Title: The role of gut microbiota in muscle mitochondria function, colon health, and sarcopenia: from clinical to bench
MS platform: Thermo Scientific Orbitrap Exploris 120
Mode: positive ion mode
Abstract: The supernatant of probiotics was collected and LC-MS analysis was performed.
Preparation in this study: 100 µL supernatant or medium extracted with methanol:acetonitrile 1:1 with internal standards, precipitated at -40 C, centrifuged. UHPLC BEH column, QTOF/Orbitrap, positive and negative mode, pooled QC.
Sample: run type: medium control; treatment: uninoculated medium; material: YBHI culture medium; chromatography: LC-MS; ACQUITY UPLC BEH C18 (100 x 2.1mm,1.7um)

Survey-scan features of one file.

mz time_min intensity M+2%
464.2 2.90 1.6e6 -
211.1 2.90 7.4e5 -
233.1 2.90 6.4e5 -
852.5 2.90 5.6e5 -
269.1 2.91 2.1e6 -
116.1 2.91 1.7e6 -
714.4 2.91 1.6e6 -
433.2 2.91 1.4e6 -
122.3 2.91 1.4e6 -
213.1 2.91 1.3e6 -
561.8 2.91 1.1e6 -
468.3 2.91 1.0e6 -
540.3 2.91 8.9e5 -
122.4 2.91 8.0e5 -
661.9 2.91 5.9e5 -
518.8 2.91 5.3e5 -
550.8 2.91 5.1e5 -
501.3 2.91 5.1e5 -
526.3 2.91 5.0e5 -
551.3 2.91 4.4e5 -
662.4 2.91 3.7e5 -
353.2 2.91 3.0e5 -
255.1 2.91 2.9e5 -
767.5 2.91 2.7e5 -
172.1 2.91 2.6e5 -
696.4 2.91 2.2e5 -
1138.5 2.92 1.3e6 -
625.4 2.92 1.2e6 -
348.1 2.92 2.9e5 -
965.6 2.93 3.4e6 -
723.4 2.93 3.3e6 -
474.3 2.93 2.9e6 -
670.4 2.93 1.7e6 -
510.3 2.93 1.6e6 29
492.3 2.93 1.6e6 -
745.4 2.93 1.5e6 -
407.3 2.93 1.5e6 -
598.3 2.93 1.4e6 -
443.3 2.93 1.2e6 -
609.3 2.93 1.0e6 -
315.2 2.93 1.0e6 -
590.4 2.93 8.1e5 -
460.3 2.93 8.0e5 -
862.5 2.93 7.0e5 -
504.3 2.93 6.8e5 -
987.5 2.93 6.8e5 -
656.4 2.93 6.8e5 -
419.2 2.93 6.6e5 -
732.4 2.93 6.5e5 -
811.5 2.93 6.4e5 -
508.3 2.93 5.5e5 -
529.3 2.93 5.4e5 -
349.2 2.93 4.8e5 -
643.4 2.93 3.9e5 -
644.4 2.93 3.4e5 -
614.3 2.93 3.1e5 -
660.4 2.93 2.9e5 -
298.1 2.94 1.3e6 -
202.1 2.94 1.1e6 -
212.1 2.94 1.1e6 -
566.3 2.94 7.1e5 -
147.1 2.94 6.7e5 -
375.2 2.94 5.6e5 -
321.2 2.94 4.8e5 -
538.3 2.94 4.3e5 -
612.4 2.94 4.3e5 -
821.4 2.94 3.1e5 -
238.2 2.95 2.8e6 -
275.1 2.95 2.0e6 -
373.3 2.95 1.9e6 -
435.2 2.95 1.8e6 -
357.2 2.95 1.8e6 -
391.2 2.95 1.6e6 -
431.2 2.95 1.4e6 -
343.2 2.95 1.3e6 -
549.3 2.95 1.3e6 -
505.3 2.95 1.1e6 -
545.3 2.95 9.2e5 -
785.4 2.95 9.2e5 -
763.4 2.95 8.5e5 -
224.2 2.95 8.0e5 -
218.1 2.95 7.5e5 -
312.2 2.95 6.6e5 -
293.2 2.95 6.0e5 -
500.3 2.95 5.9e5 -
181.1 2.95 5.6e5 -
487.8 2.95 5.0e5 -
445.2 2.95 4.6e5 -
469.3 2.95 3.9e5 -
879.5 2.95 3.7e5 -
142.0 2.95 3.7e5 -
1000.6 2.95 2.8e5 -
340.2 2.96 3.8e6 -
126.0 2.96 2.2e6 -
268.1 2.96 2.1e6 -
401.3 2.96 1.9e6 -
227.1 2.96 1.8e6 -
554.3 2.96 1.6e6 -
491.3 2.96 1.5e6 -
787.4 2.96 1.5e6 -
